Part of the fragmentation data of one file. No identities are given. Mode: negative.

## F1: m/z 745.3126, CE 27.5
#mass | I(rel)
59.0132 | 24
89.0245 | 5
117.0347 | 5
122.0250 | 54
145.0293 | 4
217.0146 | 7
245.0093 | 54
287.0197 | 15
389.0294 | 5
407.0414 | 18
569.0729 | 100
570.0767 | 19
658.2784 | 7
745.3141 | 50

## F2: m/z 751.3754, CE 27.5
#mass | I(rel)
59.0139 | 1
71.0138 | 1
72.9932 | 5
75.0088 | 100
89.0245 | 1
261.0598 | 1
277.2175 | 4
319.1375 | 8
397.1354 | 7
415.1478 | 2

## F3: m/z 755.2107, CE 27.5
#mass | I(rel)
60.9931 | 14
88.9881 | 100
89.0247 | 1
665.2155 | 1

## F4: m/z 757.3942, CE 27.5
#mass | I(rel)
61.9883 | 24
152.9966 | 31
455.3557 | 100

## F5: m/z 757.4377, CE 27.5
#mass | I(rel)
183.0120 | 2
197.0279 | 19
198.0356 | 4
201.1134 | 1
211.0427 | 1
230.0253 | 1
325.1846 | 100
326.1875 | 5
757.4367 | 2

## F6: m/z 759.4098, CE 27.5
#mass | I(rel)
61.9884 | 19
69.8869 | 22
78.9591 | 11
79.9574 | 9
123.0285 | 8
183.0125 | 10
209.1182 | 61
227.1287 | 9
277.2176 | 100
325.1849 | 76
339.1979 | 15
551.8993 | 9
579.4028 | 8
759.4114 | 33

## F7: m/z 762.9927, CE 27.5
#mass | I(rel)
111.0090 | 6
123.0092 | 1
135.0457 | 2
139.0039 | 7
151.0037 | 1
166.9987 | 4
177.0195 | 1
211.0400 | 2
215.0356 | 1
239.0350 | 1
301.0356 | 100
302.0389 | 5
380.9925 | 57
381.9954 | 2

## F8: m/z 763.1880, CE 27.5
#mass | I(rel)
78.9591 | 77
79.9574 | 2
89.0246 | 1
96.9602 | 69
96.9697 | 100
383.1180 | 1
665.2150 | 3
763.1917 | 8

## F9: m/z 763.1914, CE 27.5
#mass | I(rel)
59.0139 | 3
71.0138 | 2
78.9591 | 71
79.9576 | 2
89.0247 | 2
96.9602 | 55
96.9697 | 100
101.0246 | 2
179.0562 | 2
341.1093 | 1
383.1191 | 3
665.2144 | 7
763.1930 | 7

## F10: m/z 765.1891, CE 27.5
#mass | I(rel)
65.0033 | 14
92.9985 | 5
111.0092 | 6
119.0504 | 100
120.0539 | 2
136.9881 | 10
143.0506 | 9
145.0298 | 2
187.0402 | 9
213.0560 | 3
221.0281 | 13
257.0458 | 33
300.9849 | 19
301.0359 | 17

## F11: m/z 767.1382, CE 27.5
#mass | I(rel)
79.9574 | 4
96.9602 | 100
165.0193 | 3
167.0349 | 2
193.0143 | 3
267.0299 | 4
285.0412 | 3
341.0013 | 3
359.0082 | 4
397.0769 | 2
503.0523 | 8
507.1153 | 4
665.1056 | 2
669.1694 | 2

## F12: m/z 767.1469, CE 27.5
#mass | I(rel)
71.0138 | 4
111.0089 | 4
113.0247 | 5
119.0504 | 15
139.0038 | 12
141.0195 | 17
153.0195 | 16
166.9987 | 22
181.0143 | 9
286.0481 | 5
287.0563 | 51
317.0519 | 9
463.0886 | 100
464.0925 | 6

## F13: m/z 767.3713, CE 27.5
#mass | I(rel)
60.9931 | 17
88.9882 | 100
89.0245 | 9
117.0350 | 1
265.1485 | 1
691.3534 | 1

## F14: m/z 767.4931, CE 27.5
#mass | I(rel)
60.9931 | 16
88.9881 | 100
89.0245 | 5
677.5015 | 1

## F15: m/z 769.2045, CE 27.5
#mass | I(rel)
134.0246 | 5
135.0328 | 6
136.0040 | 4
151.0277 | 3
202.0149 | 5
242.0825 | 37
244.0249 | 11
268.0616 | 6
270.0772 | 100
306.0764 | 5
308.0933 | 4
348.0880 | 34
454.1303 | 23
707.2053 | 3

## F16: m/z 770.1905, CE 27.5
#mass | I(rel)
68.9981 | 1
111.0089 | 5
119.0502 | 2
139.0038 | 9
141.0197 | 4
151.0035 | 3
166.9988 | 2
223.0398 | 3
285.0406 | 97
286.0444 | 3
303.0517 | 3
364.9973 | 100
365.9999 | 4
479.0843 | 2

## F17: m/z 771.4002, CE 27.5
#mass | I(rel)
79.9573 | 2
96.9602 | 73
265.1480 | 100
266.1513 | 2

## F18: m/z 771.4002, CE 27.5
#mass | I(rel)
79.9571 | 2
96.9602 | 74
265.1480 | 100
266.1512 | 2

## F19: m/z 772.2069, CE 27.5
#mass | I(rel)
111.0088 | 4
119.0504 | 2
123.0093 | 1
125.0250 | 1
139.0038 | 7
151.0037 | 3
164.9827 | 1
166.9987 | 2
213.0561 | 1
223.0403 | 3
285.0406 | 100
286.0438 | 5
364.9972 | 98
366.0006 | 6

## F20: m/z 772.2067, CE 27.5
#mass | I(rel)
111.0089 | 5
119.0504 | 2
125.0241 | 1
139.0038 | 8
151.0036 | 3
164.9829 | 1
166.9991 | 2
223.0406 | 3
239.0352 | 1
285.0406 | 100
286.0446 | 5
301.0348 | 1
364.9973 | 95
366.0010 | 5

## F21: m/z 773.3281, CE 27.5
#mass | I(rel)
71.0139 | 1
78.9591 | 12
79.9575 | 3
96.9222 | 1
96.9602 | 100
96.9694 | 15
277.2176 | 2
397.1367 | 2
407.1765 | 1
435.0836 | 2
453.0921 | 3
713.3067 | 4

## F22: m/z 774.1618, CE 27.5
#mass | I(rel)
65.0032 | 13
136.9881 | 11
164.9833 | 29
177.9895 | 4
269.0456 | 100
270.0500 | 4
295.9838 | 6
384.0535 | 5
400.0470 | 23
504.1087 | 25
582.1230 | 4
626.1128 | 10
730.1730 | 6
774.1611 | 10

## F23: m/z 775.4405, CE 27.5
#mass | I(rel)
75.0294 | 68
85.0224 | 63
102.9160 | 68
521.9103 | 72
529.7739 | 66
651.6683 | 79
678.1578 | 100

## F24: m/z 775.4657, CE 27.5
#mass | I(rel)
78.9592 | 6
79.9575 | 3
96.9602 | 100

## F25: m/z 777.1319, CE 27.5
#mass | I(rel)
59.0139 | 2
69.0701 | 3
109.0296 | 2
113.0248 | 2
133.0297 | 10
135.0455 | 3
137.0247 | 4
139.0041 | 3
165.0190 | 3
255.0293 | 2
284.0331 | 7
299.0559 | 5
301.0356 | 100
302.0393 | 5

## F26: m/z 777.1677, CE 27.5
#mass | I(rel)
63.9955 | 2
68.9982 | 9
92.9984 | 5
96.9603 | 3
99.0088 | 55
123.0089 | 57
124.0124 | 2
171.0455 | 2
194.9936 | 97
195.0427 | 2
195.9973 | 2
267.0304 | 6
299.0562 | 100
300.0606 | 7

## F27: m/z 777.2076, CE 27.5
#mass | I(rel)
59.0138 | 3
78.9591 | 100
89.0247 | 3
101.0246 | 3
108.9024 | 2
110.8992 | 20
110.9854 | 60
113.0247 | 2
179.0557 | 2
341.1096 | 2
383.1205 | 5
443.1399 | 2
665.2151 | 10
777.2052 | 4

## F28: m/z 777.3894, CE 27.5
#mass | I(rel)
79.9575 | 2
96.9602 | 73
265.1480 | 100
266.1509 | 5

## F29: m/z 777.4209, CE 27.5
#mass | I(rel)
61.9883 | 11
71.0573 | 8
201.1136 | 31
209.1185 | 62
227.1295 | 16
235.0830 | 14
253.0932 | 20
277.2174 | 100
445.2061 | 7
513.3071 | 12
568.9161 | 5
587.4500 | 5
626.2039 | 6
777.4229 | 20

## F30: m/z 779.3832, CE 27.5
#mass | I(rel)
59.0139 | 100
75.0090 | 1
103.0151 | 71

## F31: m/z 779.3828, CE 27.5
#mass | I(rel)
59.0138 | 100
75.0088 | 3
102.9572 | 3
103.0151 | 69

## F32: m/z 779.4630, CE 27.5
#mass | I(rel)
61.9884 | 1
79.9577 | 2
96.9602 | 81
98.0428 | 1
265.1480 | 100
266.1498 | 3
395.3480 | 1
429.8894 | 1
743.2674 | 1

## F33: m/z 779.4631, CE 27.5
#mass | I(rel)
79.9576 | 2
96.9602 | 75
265.1480 | 100
266.1525 | 3

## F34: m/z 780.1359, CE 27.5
#mass | I(rel)
111.0090 | 7
123.0090 | 1
135.0454 | 2
136.9884 | 1
139.0038 | 8
166.9987 | 4
177.0196 | 1
201.0557 | 1
211.0405 | 1
283.0253 | 1
301.0356 | 100
302.0389 | 5
380.9923 | 50
381.9946 | 3

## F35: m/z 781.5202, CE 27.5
#mass | I(rel)
59.0139 | 100
75.0089 | 2
103.0048 | 10
103.0151 | 80
677.4977 | 2

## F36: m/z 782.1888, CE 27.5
#mass | I(rel)
65.0033 | 18
69.0351 | 9
136.9883 | 16
145.0662 | 5
164.9831 | 20
171.0453 | 9
187.0769 | 7
241.0506 | 26
269.0456 | 100
270.0488 | 4
270.0773 | 5
280.0614 | 15
320.0927 | 5
468.1453 | 73

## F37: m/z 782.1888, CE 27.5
#mass | I(rel)
65.0033 | 18
69.0351 | 9
136.9883 | 16
145.0662 | 5
164.9831 | 20
171.0453 | 9
187.0769 | 7
241.0506 | 26
269.0456 | 100
270.0488 | 4
270.0773 | 5
280.0614 | 15
320.0927 | 5
468.1453 | 73

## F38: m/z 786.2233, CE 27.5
#mass | I(rel)
79.9575 | 3
110.0011 | 3
135.0453 | 2
137.9962 | 2
139.0038 | 3
153.0196 | 2
165.9909 | 4
300.0278 | 30
301.0333 | 1
313.0350 | 3
315.0513 | 68
316.0540 | 3
395.0080 | 100
396.0105 | 4

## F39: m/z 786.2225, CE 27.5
#mass | I(rel)
110.0011 | 4
119.0505 | 2
137.9961 | 3
153.0191 | 1
165.9908 | 7
181.0143 | 1
212.0486 | 1
240.0425 | 1
284.0328 | 48
285.0369 | 2
299.0562 | 88
300.0596 | 4
379.0131 | 100
380.0165 | 4

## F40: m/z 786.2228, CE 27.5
#mass | I(rel)
110.0011 | 3
137.9962 | 3
153.0190 | 1
161.0247 | 2
165.9909 | 7
181.0140 | 1
284.0329 | 38
285.0370 | 2
299.0562 | 83
300.0595 | 3
379.0132 | 100
380.0164 | 4

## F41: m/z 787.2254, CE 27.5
#mass | I(rel)
63.0239 | 2
93.0346 | 2
107.0143 | 2
117.0348 | 10
149.0247 | 3
151.0035 | 3
161.0246 | 3
183.0449 | 2
225.0562 | 4
269.0457 | 100
270.0492 | 4
355.1189 | 16
431.0985 | 85
432.1007 | 4

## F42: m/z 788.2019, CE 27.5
#mass | I(rel)
111.0089 | 4
119.0499 | 2
125.0240 | 1
139.0037 | 8
151.0038 | 3
161.0246 | 1
166.9989 | 3
223.0394 | 2
285.0406 | 98
286.0434 | 4
364.9972 | 100
366.0005 | 4

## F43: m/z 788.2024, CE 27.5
#mass | I(rel)
111.0090 | 4
119.0501 | 2
136.9874 | 1
139.0040 | 7
151.0036 | 2
166.9979 | 2
169.0656 | 1
223.0404 | 2
239.0342 | 1
267.0297 | 1
285.0406 | 100
286.0435 | 4
364.9973 | 97
366.0008 | 4

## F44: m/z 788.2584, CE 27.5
#mass | I(rel)
61.9884 | 100
136.0172 | 1
149.0245 | 1
150.0323 | 4
151.0389 | 1
165.0559 | 4
166.0595 | 1
195.0666 | 4
387.1455 | 2
388.1485 | 2
535.1957 | 1
536.2010 | 3
584.2261 | 2

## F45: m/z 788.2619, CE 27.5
#mass | I(rel)
61.9883 | 100

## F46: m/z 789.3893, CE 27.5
#mass | I(rel)
61.9883 | 1
183.0122 | 3
197.0279 | 20
198.0360 | 6
230.0257 | 2
283.1377 | 100
284.1413 | 4

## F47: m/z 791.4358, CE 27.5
#mass | I(rel)
96.0399 | 19
96.9606 | 25
209.1182 | 72
277.2183 | 100
776.8272 | 19

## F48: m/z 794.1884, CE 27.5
#mass | I(rel)
65.0033 | 24
96.9931 | 5
136.0042 | 14
136.9882 | 13
151.0040 | 6
163.9991 | 9
164.9830 | 35
171.0453 | 6
213.0559 | 7
255.0665 | 57
268.0617 | 28
269.0456 | 100
508.1398 | 5
524.1354 | 43

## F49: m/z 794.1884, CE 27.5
#mass | I(rel)
65.0033 | 24
136.0041 | 15
136.9882 | 16
151.0039 | 7
163.9992 | 14
164.9831 | 39
171.0452 | 5
199.0402 | 5
213.0557 | 7
255.0665 | 59
268.0616 | 36
269.0455 | 100
270.0487 | 5
524.1356 | 44

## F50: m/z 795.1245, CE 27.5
#mass | I(rel)
79.9575 | 26
80.9654 | 2
124.9449 | 1
163.0039 | 6
196.0539 | 2
198.0327 | 2
224.0482 | 2
268.0378 | 95
269.0406 | 7
283.0285 | 3
283.0612 | 38
284.0646 | 3
363.0182 | 100
364.0251 | 6

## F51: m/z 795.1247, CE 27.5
#mass | I(rel)
59.0140 | 3
61.9882 | 2
119.0506 | 2
145.0295 | 2
160.0170 | 2
187.0399 | 4
213.0557 | 6
241.0507 | 2
285.0408 | 100
286.0447 | 5
321.2065 | 2
364.9975 | 59
365.1967 | 5
365.9998 | 2

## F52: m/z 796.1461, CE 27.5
#mass | I(rel)
59.0138 | 10
61.9882 | 16
119.0504 | 75
145.0293 | 8
152.9651 | 21
154.9808 | 15
163.0039 | 11
180.9599 | 16
244.0252 | 8
273.0227 | 6
301.0176 | 15
650.1076 | 9
778.1263 | 8
796.1471 | 100

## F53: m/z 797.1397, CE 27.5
#mass | I(rel)
117.0344 | 5
154.0426 | 2
178.9987 | 3
198.0315 | 1
226.0275 | 8
254.0222 | 4
269.0454 | 9
297.0406 | 100
298.0442 | 5
312.0642 | 19
327.0876 | 97
328.0908 | 6
407.0444 | 94
408.0484 | 7

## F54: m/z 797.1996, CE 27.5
#mass | I(rel)
123.0090 | 11
163.9987 | 9
242.0823 | 43
268.0619 | 23
270.0773 | 100
280.0612 | 18
296.0567 | 83
324.0505 | 17
340.0828 | 38
394.0931 | 22
438.0946 | 23
482.1245 | 16
500.1364 | 26
526.1121 | 10

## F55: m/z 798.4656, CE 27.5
#mass | I(rel)
59.0135 | 4
101.0244 | 3
111.0079 | 2
165.1292 | 3
183.0132 | 2
194.2042 | 3
203.2360 | 2
209.1185 | 100
210.1231 | 3
227.1295 | 13
252.2978 | 2
253.0928 | 9
277.2175 | 76
278.2207 | 5

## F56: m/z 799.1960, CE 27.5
#mass | I(rel)
59.0138 | 1
85.0296 | 1
108.0218 | 2
113.0247 | 1
133.0296 | 3
135.0453 | 2
136.0168 | 90
137.0202 | 1
151.0403 | 100
152.0442 | 2
161.0247 | 10
623.1965 | 3

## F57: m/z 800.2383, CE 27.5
#mass | I(rel)
152.0118 | 1
164.9830 | 2
180.0064 | 2
255.0303 | 3
269.0455 | 1
283.0250 | 47
284.0289 | 3
297.0403 | 1
298.0486 | 28
299.0520 | 1
313.0720 | 94
314.0755 | 7
393.0290 | 100
394.0316 | 6

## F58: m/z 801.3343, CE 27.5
#mass | I(rel)
59.0137 | 5
71.0139 | 8
101.0246 | 4
119.0504 | 22
136.9884 | 8
139.0039 | 16
153.0195 | 31
161.0458 | 5
166.9987 | 20
181.0145 | 13
287.0563 | 100
288.0601 | 4
351.2190 | 5
513.2707 | 26

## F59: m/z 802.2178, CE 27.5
#mass | I(rel)
79.9574 | 4
110.0011 | 3
135.0450 | 2
137.9961 | 2
139.0037 | 2
153.0197 | 2
165.9907 | 5
300.0278 | 33
301.0313 | 1
313.0358 | 3
315.0512 | 72
316.0551 | 3
395.0080 | 100
396.0103 | 5

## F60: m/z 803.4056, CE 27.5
#mass | I(rel)
61.9885 | 4
79.9573 | 1
80.9652 | 1
183.0123 | 16
184.0185 | 2
197.0279 | 16
198.0360 | 6
230.0264 | 1
297.1532 | 100
298.1556 | 5
311.1695 | 1

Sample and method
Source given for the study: Scutellaria barbata
MS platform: Q Exactive
Project: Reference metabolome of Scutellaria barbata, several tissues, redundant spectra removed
